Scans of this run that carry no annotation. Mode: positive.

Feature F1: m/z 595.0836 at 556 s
mzs: [87.0430, 89.0611, 117.0907, 175.1336, 215.1483, 233.1757, 310.3064, 575.3362, 592.3693, 593.3804]
intensities: [6162, 7681, 10000, 4285, 3750, 4106, 4019, 4644, 3928, 8838]

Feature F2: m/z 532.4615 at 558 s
mzs: [133.1015, 144.0751, 227.2010, 228.2021, 255.2322, 277.1417, 530.3747]
intensities: [480, 448, 10000, 1059, 873, 404, 404]

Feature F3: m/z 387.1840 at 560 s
mzs: [105.0349, 175.1296, 199.8763, 324.3283, 325.1645, 340.2099, 341.1932, 369.3444, 385.2558, 385.2946]
intensities: [4178, 4627, 4178, 4774, 4925, 4178, 4476, 5223, 10000, 6416]

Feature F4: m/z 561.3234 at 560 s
mzs: [282.2801, 310.3134, 327.3376, 363.2427, 516.3168, 519.2603, 558.5770, 559.3792, 559.5183, 561.3256]
intensities: [4680, 6855, 1627, 786, 1170, 804, 768, 8135, 1481, 10000]

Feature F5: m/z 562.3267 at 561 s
mzs: [87.0437, 282.2786, 309.3274, 310.3121, 516.3148, 519.2651, 559.3846, 559.5128, 560.3849, 560.4319]
intensities: [978, 5200, 1196, 10000, 1160, 1594, 5688, 2319, 1613, 906]

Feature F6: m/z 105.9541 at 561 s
mzs: [100.9462]
intensities: [10000]

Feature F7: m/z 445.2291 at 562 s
mzs: [109.1001, 126.0910, 147.1183, 163.1499, 273.1512, 388.2349, 406.2519, 442.7408, 443.2978, 443.3337]
intensities: [1076, 1076, 1115, 1195, 1156, 1673, 1435, 1115, 2271, 10000]

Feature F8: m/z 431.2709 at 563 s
mzs: [98.9839, 116.9967, 133.0856, 177.1140, 255.2340, 266.1352, 415.2558, 428.2368, 429.2860, 431.2717]
intensities: [10000, 2769, 2715, 1237, 1774, 1478, 1963, 1317, 2742, 4866]

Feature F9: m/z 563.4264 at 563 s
mzs: [282.2786, 283.2852, 309.3210, 310.3124, 311.3154, 327.3340, 328.3467, 560.3834, 561.3259, 563.4309]
intensities: [6084, 1438, 1359, 10000, 1375, 1138, 1279, 1816, 7852, 2180]

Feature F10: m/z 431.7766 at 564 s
mzs: [85.0989, 87.0452, 89.0593, 98.9845, 116.9953, 133.0881, 197.0096, 207.0168, 267.1592, 429.2837]
intensities: [546, 754, 650, 10000, 1014, 559, 650, 468, 520, 975]

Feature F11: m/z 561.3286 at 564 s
mzs: [123.0472, 282.2807, 299.3063, 310.3105, 515.3131, 519.2570, 559.2988, 559.3833, 559.5272, 559.8047]
intensities: [1243, 3653, 1476, 3367, 1787, 2072, 2512, 10000, 1114, 1761]

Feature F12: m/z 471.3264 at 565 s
mzs: [153.0045, 261.1306, 281.0057, 404.9884, 427.2622, 451.2086, 469.2194, 469.3260, 469.3927, 471.3326]
intensities: [858, 977, 1065, 977, 887, 1065, 828, 1183, 1065, 10000]

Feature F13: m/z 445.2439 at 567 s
mzs: [182.1621, 191.0923, 245.0582, 261.1265, 275.8848, 341.1773, 399.2765, 409.1063, 443.3345, 445.2422]
intensities: [900, 1222, 1190, 964, 1350, 1222, 933, 933, 7329, 10000]

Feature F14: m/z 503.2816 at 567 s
mzs: [111.1209, 133.0852, 148.1236, 233.1737, 311.1801, 339.2456, 457.2843, 500.3656, 501.3557, 503.2853]
intensities: [1326, 884, 912, 856, 939, 1050, 1105, 1354, 1160, 10000]

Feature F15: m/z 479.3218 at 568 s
mzs: [89.0567, 98.9831, 99.1208, 194.1044, 267.1780, 443.2613, 465.2365, 477.2995, 477.3772, 479.3191]
intensities: [815, 10000, 876, 876, 967, 997, 1692, 1752, 846, 8457]

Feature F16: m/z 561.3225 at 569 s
mzs: [124.0863, 282.2792, 310.3065, 311.3152, 515.3287, 527.2953, 559.2770, 559.3826, 559.5150, 561.3283]
intensities: [1262, 2426, 1927, 964, 831, 880, 914, 6045, 1013, 10000]

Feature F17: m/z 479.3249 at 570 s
mzs: [98.9842, 109.0660, 125.0219, 229.1040, 376.2182, 459.2971, 465.2341, 466.3676, 477.3347, 479.3249]
intensities: [6802, 2209, 1860, 2673, 1860, 2267, 2617, 1744, 1919, 10000]

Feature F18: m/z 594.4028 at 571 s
mzs: [87.0456, 133.0873, 205.1033, 255.2339, 283.2683, 327.3270, 591.4068, 592.3417, 592.3740, 594.4021]
intensities: [732, 1317, 746, 732, 1010, 805, 1346, 1010, 1010, 10000]

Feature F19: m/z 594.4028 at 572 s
mzs: [87.0435, 89.0591, 133.0815, 227.1982, 283.2598, 310.3010, 591.3919, 592.3581, 592.4278, 594.4048]
intensities: [569, 937, 484, 779, 590, 463, 674, 1263, 1179, 10000]

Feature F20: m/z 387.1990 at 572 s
mzs: [87.0443, 109.0968, 126.0974, 184.8928, 208.1151, 313.1245, 340.3550, 341.1866, 385.2532, 387.1950]
intensities: [1071, 508, 620, 620, 620, 583, 620, 752, 1860, 10000]

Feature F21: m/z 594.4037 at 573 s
mzs: [227.2026, 255.2175, 282.2999, 283.2584, 540.8622, 591.3704, 591.8920, 592.3505, 592.4340, 594.4085]
intensities: [1296, 797, 815, 1555, 704, 667, 815, 2964, 1222, 10000]

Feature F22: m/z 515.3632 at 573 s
mzs: [224.1459, 319.8847, 409.2781, 457.0523, 469.3488, 504.2935, 512.3998, 513.3315, 513.5201, 515.3557]
intensities: [731, 825, 873, 825, 1203, 896, 1344, 1014, 1344, 10000]

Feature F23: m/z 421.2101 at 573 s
mzs: [98.9859, 140.0668, 160.0737, 201.9329, 268.9729, 291.2878, 377.3266, 419.1943, 419.2796, 421.2043]
intensities: [677, 818, 701, 1121, 771, 701, 1472, 818, 934, 10000]

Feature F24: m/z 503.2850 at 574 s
mzs: [133.0885, 172.1282, 265.1609, 275.1620, 291.2380, 457.2825, 483.2087, 486.3644, 501.3437, 503.2816]
intensities: [539, 651, 520, 576, 595, 836, 539, 520, 1022, 10000]

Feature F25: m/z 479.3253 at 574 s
mzs: [98.9840, 123.1270, 146.8745, 320.8913, 425.2185, 435.3870, 451.2302, 465.2699, 476.2856, 479.3250]
intensities: [4036, 829, 829, 1144, 718, 897, 762, 807, 852, 10000]

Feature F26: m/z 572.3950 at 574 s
mzs: [227.1983, 283.2701, 553.2759, 569.2539, 569.3127, 569.5246, 569.9095, 570.3124, 570.4210, 572.3911]
intensities: [2300, 1770, 3953, 1977, 6931, 1681, 1651, 3569, 1947, 10000]

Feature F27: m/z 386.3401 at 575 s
mzs: [131.0772, 214.0031, 216.9236, 244.1548, 249.0714, 327.1275, 338.1206, 341.1954, 384.2820, 386.3401]
intensities: [1602, 1082, 1342, 1602, 1862, 1082, 1385, 1818, 1299, 10000]

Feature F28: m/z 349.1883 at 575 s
mzs: [161.0540, 168.1094, 251.0345, 268.0693, 270.0673, 309.1040, 333.1491, 347.1264, 347.1738, 349.1850]
intensities: [692, 771, 665, 878, 798, 1782, 1304, 692, 2979, 10000]

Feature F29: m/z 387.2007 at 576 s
mzs: [126.1381, 218.0522, 250.8062, 317.1573, 341.1974, 369.2170, 371.2244, 385.2636, 385.3704, 387.2008]
intensities: [703, 430, 516, 975, 1076, 574, 646, 2454, 717, 10000]

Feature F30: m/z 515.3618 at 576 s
mzs: [176.9638, 299.8499, 335.1154, 423.9701, 446.2544, 469.1285, 500.3528, 512.5263, 513.2910, 513.3768]
intensities: [5230, 4092, 5113, 3866, 4092, 4205, 3749, 4205, 5343, 10000]

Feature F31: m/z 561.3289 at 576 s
mzs: [133.0868, 282.2807, 310.3092, 519.2624, 521.2598, 559.3021, 559.3873, 559.5071, 559.8015, 561.3234]
intensities: [1182, 1772, 1904, 5229, 2517, 1707, 8335, 1598, 1028, 10000]

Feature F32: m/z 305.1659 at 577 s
mzs: [80.9423, 166.9891, 172.1208, 215.0510, 239.0844, 284.1721, 286.1732, 287.1115, 289.1261, 303.1406]
intensities: [3868, 2934, 4670, 2934, 4800, 4135, 3868, 3601, 10000, 7602]

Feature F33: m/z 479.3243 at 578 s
mzs: [98.9836, 117.0003, 122.0069, 267.1730, 268.1771, 311.1330, 465.2281, 476.3744, 477.2795, 479.3253]
intensities: [4727, 1219, 1342, 3110, 1616, 1158, 1830, 1006, 1403, 10000]

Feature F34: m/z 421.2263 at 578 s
mzs: [81.0689, 85.0279, 125.0960, 127.1465, 135.9671, 154.0896, 211.0892, 403.2407, 405.3314, 419.1945]
intensities: [6003, 4617, 5233, 3693, 4617, 3693, 3693, 10000, 4002, 8156]

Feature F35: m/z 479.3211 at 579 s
mzs: [89.0582, 98.9856, 124.9381, 142.9456, 231.1719, 267.1744, 303.1696, 419.1795, 476.2692, 479.3206]
intensities: [936, 3162, 2773, 774, 1129, 2935, 1097, 774, 806, 10000]

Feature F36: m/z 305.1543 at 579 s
mzs: [111.0472, 140.0687, 163.1106, 220.0681, 228.0762, 229.1145, 258.0009, 289.1257, 303.1406, 305.1580]
intensities: [843, 927, 787, 1349, 1630, 927, 703, 703, 3567, 10000]

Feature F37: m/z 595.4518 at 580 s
mzs: [311.2930, 507.4209, 566.8398, 575.3268, 592.3724, 593.3674, 593.4309, 593.4577, 593.4958, 595.4542]
intensities: [1425, 2094, 1047, 1221, 2064, 2993, 1511, 1628, 2703, 10000]

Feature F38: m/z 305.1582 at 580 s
mzs: [136.1204, 145.9417, 224.8859, 232.8819, 249.1057, 283.8704, 287.1143, 303.1413, 303.1840, 305.1589]
intensities: [699, 487, 530, 657, 403, 635, 572, 1229, 530, 10000]

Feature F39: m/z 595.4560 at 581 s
mzs: [227.2035, 310.3089, 370.2513, 518.3399, 592.3237, 592.3752, 593.3521, 593.4993, 593.6068, 595.4525]
intensities: [1064, 3381, 780, 922, 756, 804, 2554, 1655, 1749, 10000]

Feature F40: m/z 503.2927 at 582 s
mzs: [133.0880, 195.0569, 305.1984, 429.3449, 457.2613, 458.3030, 482.2065, 500.4028, 501.3105, 501.3680]
intensities: [5455, 4545, 5304, 6972, 6364, 4849, 5000, 5304, 6821, 10000]

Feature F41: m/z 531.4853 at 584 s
mzs: [196.8684, 217.0286, 286.8319, 396.7234, 511.3650, 528.8843, 529.3133, 529.3663, 529.3990, 531.4891]
intensities: [801, 825, 679, 825, 777, 679, 947, 874, 1093, 10000]

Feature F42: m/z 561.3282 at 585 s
mzs: [255.2322, 282.2785, 310.3088, 457.2689, 515.3182, 519.2624, 521.2579, 559.3815, 559.5151, 561.3246]
intensities: [4639, 1299, 1649, 1010, 4434, 6084, 1608, 7319, 1711, 10000]

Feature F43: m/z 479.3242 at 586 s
mzs: [98.9828, 124.9355, 139.9468, 161.0544, 177.1135, 259.2057, 393.0651, 410.2051, 413.8580, 479.3280]
intensities: [888, 917, 831, 802, 945, 945, 802, 745, 717, 10000]

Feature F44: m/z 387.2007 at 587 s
mzs: [80.9540, 229.9714, 250.1250, 318.1362, 320.0198, 338.3435, 341.1911, 371.2215, 385.2625, 387.2005]
intensities: [975, 677, 759, 867, 975, 651, 1951, 786, 1301, 10000]

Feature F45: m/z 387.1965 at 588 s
mzs: [131.9411, 261.0871, 283.1453, 341.1965, 346.3220, 371.2212, 384.9658, 385.2495, 385.2938, 387.1969]
intensities: [629, 700, 592, 1095, 826, 557, 557, 1975, 969, 10000]

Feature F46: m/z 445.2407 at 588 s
mzs: [108.1058, 159.0077, 259.1011, 283.1541, 318.1842, 399.2244, 425.3269, 443.2862, 443.3280, 445.2426]
intensities: [727, 727, 727, 969, 969, 727, 837, 1696, 3613, 10000]

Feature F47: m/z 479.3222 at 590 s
mzs: [98.9849, 133.0868, 175.1033, 203.0752, 221.9608, 255.8506, 267.1833, 311.1442, 476.3201, 479.3261]
intensities: [4443, 790, 1037, 988, 839, 938, 790, 741, 864, 10000]

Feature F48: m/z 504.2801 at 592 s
mzs: [115.1089, 189.0516, 305.0921, 431.2426, 445.3111, 457.2764, 487.9393, 501.3323, 502.2780, 502.3383]
intensities: [3042, 2826, 3261, 3368, 2826, 10000, 2826, 4022, 4022, 4781]

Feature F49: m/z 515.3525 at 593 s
mzs: [176.0965, 359.7998, 366.9838, 389.2394, 435.3720, 469.3117, 483.2545, 512.3720, 513.4256, 515.3577]
intensities: [928, 980, 850, 928, 670, 850, 799, 721, 696, 10000]

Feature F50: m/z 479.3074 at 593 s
mzs: [98.9842, 116.9900, 158.9661, 233.0788, 267.1693, 330.1483, 433.1866, 435.3564, 437.0357, 477.2618]
intensities: [10000, 3492, 3253, 5302, 5782, 3373, 3373, 4456, 4698, 5782]

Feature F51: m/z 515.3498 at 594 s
mzs: [89.0640, 175.1275, 457.3493, 469.3280, 470.0911, 501.2455, 513.1743, 513.3608, 513.4038, 515.3560]
intensities: [458, 524, 475, 573, 475, 458, 491, 786, 524, 10000]

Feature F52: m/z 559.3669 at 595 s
mzs: [515.3299, 519.2595, 520.2648, 521.2627, 556.3797, 556.5759, 557.2631, 557.4056, 557.4440, 557.5712]
intensities: [1984, 10000, 1673, 2567, 1673, 3229, 1984, 2800, 1751, 1711]

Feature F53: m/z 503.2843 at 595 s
mzs: [124.0880, 157.0174, 175.0322, 399.2247, 437.2334, 457.2803, 487.2952, 501.3165, 501.3479, 503.2773]
intensities: [687, 440, 440, 423, 563, 2059, 598, 634, 1584, 10000]

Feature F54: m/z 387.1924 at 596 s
mzs: [133.0936, 190.9697, 208.1404, 221.1496, 232.0189, 253.1348, 284.8550, 304.9726, 385.2589, 387.1971]
intensities: [789, 646, 622, 1220, 598, 646, 598, 574, 3276, 10000]

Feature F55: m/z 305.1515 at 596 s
mzs: [113.0564, 145.9921, 147.1141, 200.0333, 230.9834, 240.9592, 242.9953, 303.1474, 303.2964, 305.1559]
intensities: [873, 783, 632, 813, 844, 753, 844, 2861, 693, 10000]

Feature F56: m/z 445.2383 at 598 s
mzs: [80.9496, 166.0907, 371.1401, 399.2027, 399.2378, 442.3367, 443.1330, 443.3001, 443.3342, 445.2396]
intensities: [379, 418, 432, 353, 627, 667, 392, 562, 1621, 10000]

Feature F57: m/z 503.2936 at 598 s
mzs: [79.0576, 89.0607, 205.0911, 399.2319, 457.2844, 481.3735, 500.5072, 501.3051, 501.3376, 501.3744]
intensities: [3924, 3085, 3270, 3834, 5796, 3085, 3645, 7478, 5516, 10000]

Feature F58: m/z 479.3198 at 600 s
mzs: [98.9833, 130.1598, 212.0586, 223.0955, 267.1741, 311.1287, 343.1583, 436.3753, 476.2927, 479.3234]
intensities: [1532, 484, 380, 458, 432, 602, 445, 563, 550, 10000]

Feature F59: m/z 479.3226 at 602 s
mzs: [98.9827, 116.9909, 124.9387, 245.1262, 267.1743, 268.1816, 351.2674, 463.2121, 465.2366, 479.3225]
intensities: [2435, 345, 787, 369, 1107, 468, 369, 381, 652, 10000]

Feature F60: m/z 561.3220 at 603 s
mzs: [200.9010, 282.2786, 515.3176, 519.2678, 520.2750, 521.2592, 522.2728, 559.3787, 559.5091, 561.3259]
intensities: [789, 1031, 918, 7905, 1176, 1803, 1063, 10000, 1803, 9019]

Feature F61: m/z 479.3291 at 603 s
mzs: [98.9836, 124.9373, 146.9119, 213.1481, 227.9612, 252.0438, 311.1383, 460.2728, 477.3056, 479.3235]
intensities: [1160, 564, 547, 547, 612, 515, 1160, 596, 918, 10000]

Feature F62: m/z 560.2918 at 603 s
mzs: [248.9111, 249.9702, 315.1879, 351.0750, 478.8991, 519.2632, 520.2653, 521.2567, 557.5876, 560.2910]
intensities: [1066, 1280, 907, 1146, 1094, 10000, 1307, 3200, 1066, 986]

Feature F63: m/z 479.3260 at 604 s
mzs: [86.1057, 98.9828, 189.0167, 190.9604, 275.1637, 305.1729, 311.1339, 436.1869, 476.2883, 479.3264]
intensities: [288, 2520, 299, 334, 483, 368, 334, 380, 426, 10000]

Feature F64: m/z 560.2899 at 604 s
mzs: [316.0844, 351.0740, 515.3279, 516.3464, 519.2646, 520.2719, 521.2617, 522.2720, 557.4086, 557.4479]
intensities: [1046, 893, 1002, 1002, 10000, 3180, 2963, 915, 1525, 1198]

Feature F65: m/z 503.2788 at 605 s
mzs: [89.0574, 168.0728, 369.2219, 397.3004, 399.2437, 411.2529, 457.2806, 458.2739, 475.2889, 503.2835]
intensities: [423, 362, 435, 374, 652, 350, 761, 399, 350, 10000]

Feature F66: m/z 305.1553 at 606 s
mzs: [127.0695, 144.9836, 209.9431, 227.0159, 263.1110, 281.9235, 289.1161, 303.1046, 303.1414, 305.1570]
intensities: [642, 692, 667, 790, 617, 692, 963, 692, 2815, 10000]

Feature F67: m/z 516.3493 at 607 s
mzs: [80.0483, 205.1024, 284.2561, 298.1651, 315.1501, 448.9539, 479.3273, 484.2823, 488.1737, 514.2881]
intensities: [2589, 2768, 2768, 2500, 2411, 2678, 10000, 3035, 2946, 2857]

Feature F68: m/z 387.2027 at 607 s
mzs: [249.1082, 299.9325, 317.2050, 341.1924, 342.1942, 345.0414, 371.2342, 385.2527, 385.2918, 387.1984]
intensities: [536, 536, 439, 699, 651, 406, 651, 1366, 1041, 10000]

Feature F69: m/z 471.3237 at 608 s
mzs: [161.0158, 173.0561, 245.0769, 291.1430, 331.2281, 430.1319, 444.5405, 469.1837, 469.3469, 471.3273]
intensities: [639, 891, 708, 685, 731, 639, 685, 845, 845, 10000]

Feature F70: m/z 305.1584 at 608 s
mzs: [90.9769, 104.9901, 159.0659, 222.9720, 260.9031, 263.8306, 286.0139, 289.1311, 303.1459, 305.1588]
intensities: [637, 418, 458, 398, 398, 398, 856, 697, 2211, 10000]

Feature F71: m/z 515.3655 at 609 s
mzs: [133.0859, 176.9604, 256.2651, 317.0753, 480.0757, 495.3712, 512.5062, 513.3267, 513.3650, 513.4255]
intensities: [8369, 7903, 7208, 8139, 7208, 8604, 7208, 8369, 9069, 10000]

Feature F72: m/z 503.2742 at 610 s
mzs: [150.9234, 226.9519, 239.0937, 329.1964, 355.2061, 420.9411, 436.9783, 457.2757, 458.2800, 501.3703]
intensities: [2796, 2796, 2542, 2628, 4152, 2458, 2542, 2966, 2966, 10000]

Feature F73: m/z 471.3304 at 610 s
mzs: [80.9517, 90.9773, 113.0633, 169.0548, 171.2237, 227.0908, 255.2341, 412.8801, 425.3007, 471.3306]
intensities: [802, 702, 727, 927, 702, 652, 652, 802, 652, 10000]

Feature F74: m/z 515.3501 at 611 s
mzs: [98.9850, 132.9942, 170.0908, 257.0023, 312.0452, 469.3211, 508.2648, 512.4893, 513.3455, 515.3513]
intensities: [594, 542, 559, 559, 612, 1049, 559, 647, 734, 10000]

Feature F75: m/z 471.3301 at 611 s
mzs: [87.0445, 138.8676, 177.1200, 291.1183, 411.1818, 427.3070, 433.1698, 469.3156, 469.3835, 471.3297]
intensities: [1111, 1171, 961, 901, 811, 901, 991, 841, 1382, 10000]

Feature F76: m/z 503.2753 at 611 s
mzs: [255.0192, 271.1439, 298.1760, 325.3520, 333.1676, 430.1481, 457.2790, 500.3350, 501.2440, 501.3549]
intensities: [1790, 1728, 2037, 2099, 1728, 1728, 4198, 1852, 2037, 10000]

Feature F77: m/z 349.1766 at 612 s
mzs: [126.8646, 144.0761, 145.1022, 218.9848, 229.0133, 265.1283, 300.8743, 311.0769, 347.1099, 347.1692]
intensities: [2588, 3763, 2706, 2822, 3058, 2940, 3058, 3530, 2940, 10000]

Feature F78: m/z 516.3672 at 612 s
mzs: [102.1289, 305.1196, 391.2068, 451.0092, 470.3165, 473.2449, 479.3250, 514.4299, 514.5346, 516.3644]
intensities: [3721, 3372, 3022, 3604, 3257, 3140, 9883, 3257, 3489, 10000]

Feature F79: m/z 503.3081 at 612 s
mzs: [173.0357, 237.0797, 413.3093, 429.2460, 437.2059, 457.2816, 475.2827, 501.1771, 501.3098, 501.3752]
intensities: [1880, 2632, 1956, 1956, 1956, 10000, 1956, 1956, 5640, 4060]

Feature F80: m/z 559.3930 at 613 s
mzs: [87.0443, 457.2867, 515.3214, 516.3589, 519.1826, 519.2623, 520.2732, 521.2621, 556.5693, 557.4026]
intensities: [2947, 1957, 3768, 1280, 1135, 10000, 2127, 3528, 1232, 1618]

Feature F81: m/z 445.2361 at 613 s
mzs: [82.9453, 217.0845, 271.0525, 399.2376, 400.2656, 442.9882, 443.2157, 443.2560, 443.3341, 445.2415]
intensities: [419, 377, 377, 698, 433, 629, 615, 349, 1131, 10000]

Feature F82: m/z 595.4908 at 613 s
mzs: [250.1159, 298.1630, 310.3092, 311.3085, 468.2664, 507.4136, 581.2716, 592.3738, 593.3650, 595.4963]
intensities: [2012, 1899, 2571, 3521, 1843, 2346, 2290, 2625, 4023, 10000]

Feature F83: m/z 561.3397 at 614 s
mzs: [282.2832, 351.0773, 515.3208, 516.3237, 519.2635, 520.2689, 521.2583, 522.2659, 559.3839, 559.5198]
intensities: [680, 813, 1479, 888, 4630, 1730, 1789, 1331, 10000, 1346]

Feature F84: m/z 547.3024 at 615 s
mzs: [82.9435, 89.0594, 91.9789, 372.1796, 479.3233, 480.3218, 505.3556, 544.2653, 545.3539, 545.4035]
intensities: [776, 925, 1075, 955, 10000, 3792, 1105, 955, 1164, 2299]

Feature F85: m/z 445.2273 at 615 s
mzs: [295.7452, 297.0640, 344.0721, 399.2399, 400.2406, 417.2475, 431.2415, 443.2911, 443.3449, 443.3788]
intensities: [3395, 2844, 2476, 3118, 2752, 2569, 3027, 10000, 3761, 2569]

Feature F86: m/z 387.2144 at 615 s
mzs: [89.0575, 152.9084, 171.0457, 177.1128, 191.1566, 321.1249, 341.1920, 344.9981, 363.9846, 385.2531]
intensities: [4419, 2403, 2558, 2792, 2170, 2249, 4262, 2481, 2558, 10000]

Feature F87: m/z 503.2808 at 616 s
mzs: [90.9758, 159.0809, 204.9810, 205.8925, 222.0223, 243.1250, 274.0080, 357.1932, 457.2004, 457.2798]
intensities: [5833, 6665, 8538, 7498, 6247, 6247, 6458, 8749, 10000, 7084]

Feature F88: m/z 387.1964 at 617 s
mzs: [177.0405, 218.9929, 323.8469, 341.1943, 342.1405, 371.1940, 385.1237, 385.2150, 385.2671, 387.2009]
intensities: [658, 789, 658, 1316, 680, 833, 746, 987, 1250, 10000]

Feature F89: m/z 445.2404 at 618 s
mzs: [87.0418, 188.1081, 198.9815, 306.8926, 381.0115, 399.2189, 400.2437, 442.8665, 443.3026, 445.2440]
intensities: [456, 308, 335, 362, 402, 630, 563, 362, 1582, 10000]

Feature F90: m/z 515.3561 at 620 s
mzs: [256.2628, 275.1284, 327.2174, 473.2778, 474.9978, 479.3363, 489.4277, 512.5460, 513.3401, 515.3566]
intensities: [1720, 585, 620, 674, 620, 443, 567, 461, 497, 10000]

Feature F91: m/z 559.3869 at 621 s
mzs: [222.9791, 242.2936, 353.0833, 516.3253, 519.2645, 520.2690, 521.2641, 522.2589, 557.3524, 559.3831]
intensities: [659, 747, 587, 694, 9731, 1085, 2295, 659, 729, 10000]

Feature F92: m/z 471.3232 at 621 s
mzs: [86.0591, 104.9722, 171.0206, 171.1436, 279.0593, 304.9832, 336.7999, 427.2617, 469.3078, 471.3276]
intensities: [1003, 881, 1155, 851, 912, 1003, 1033, 1185, 942, 10000]

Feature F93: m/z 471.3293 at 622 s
mzs: [133.0828, 177.1042, 212.8956, 261.0489, 273.8499, 321.3224, 423.1316, 468.3790, 469.3667, 471.3279]
intensities: [583, 699, 787, 1078, 816, 729, 904, 612, 1021, 10000]

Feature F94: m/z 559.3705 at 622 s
mzs: [353.0785, 515.3176, 519.2613, 520.2653, 521.2571, 556.3029, 556.3586, 557.3702, 557.4380, 559.3789]
intensities: [737, 1085, 5273, 2888, 1976, 1279, 659, 911, 756, 10000]

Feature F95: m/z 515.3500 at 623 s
mzs: [80.0491, 205.1438, 257.2709, 427.2746, 457.3359, 479.3155, 481.1871, 512.5108, 513.2589, 515.3436]
intensities: [585, 645, 645, 645, 645, 706, 665, 887, 1149, 10000]

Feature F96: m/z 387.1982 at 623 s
mzs: [123.1185, 170.0335, 228.9903, 274.0772, 285.1110, 300.9185, 319.1863, 341.1919, 385.2561, 387.1973]
intensities: [439, 513, 604, 421, 549, 476, 476, 1044, 2893, 10000]

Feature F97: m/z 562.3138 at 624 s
mzs: [181.0714, 257.9584, 473.9973, 519.2634, 520.2698, 521.2562, 559.3818, 559.5091, 560.3902, 560.5118]
intensities: [1101, 1015, 1101, 6870, 2725, 4434, 10000, 3276, 4610, 1247]

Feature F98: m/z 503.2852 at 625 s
mzs: [90.9758, 399.2346, 437.1811, 457.2776, 460.3012, 461.1439, 461.2834, 501.2970, 501.3820, 503.2860]
intensities: [604, 806, 549, 1080, 568, 476, 513, 494, 2417, 10000]

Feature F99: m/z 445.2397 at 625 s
mzs: [292.2195, 304.1675, 332.8637, 341.1996, 390.2122, 396.2768, 399.2365, 436.5033, 443.2914, 443.3389]
intensities: [2277, 2683, 2440, 3658, 2440, 3172, 7803, 3742, 4880, 10000]

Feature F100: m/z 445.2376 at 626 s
mzs: [150.0704, 283.1581, 307.1810, 342.1851, 378.7837, 399.2344, 403.2583, 442.3215, 443.2908, 445.2395]
intensities: [585, 603, 750, 567, 622, 1115, 567, 640, 640, 10000]

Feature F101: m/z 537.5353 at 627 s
mzs: [254.2460, 281.2919, 282.2836, 283.2790, 299.3048, 300.3101, 479.3190, 517.9767, 535.3233, 537.5294]
intensities: [859, 2040, 10000, 2111, 2433, 841, 1431, 966, 930, 6191]

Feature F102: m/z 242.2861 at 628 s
mzs: [85.1023, 106.9536, 110.9319, 174.0096, 177.9855, 187.9875, 197.9982, 218.9747, 242.2858]
intensities: [1351, 367, 293, 209, 388, 356, 325, 168, 10000]

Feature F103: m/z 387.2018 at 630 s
mzs: [137.0531, 157.0875, 193.0853, 196.0814, 251.0438, 283.1366, 339.2191, 341.1992, 385.2607, 387.2007]
intensities: [456, 570, 875, 532, 437, 456, 608, 1730, 2812, 10000]

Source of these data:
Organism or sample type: Homo sapiens
Instrument: maXis
Study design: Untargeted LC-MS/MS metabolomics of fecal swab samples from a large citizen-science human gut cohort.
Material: feces
Extract: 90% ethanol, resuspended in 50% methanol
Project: AmericanGut3K dataset
Keywords: Fecal
MassIVE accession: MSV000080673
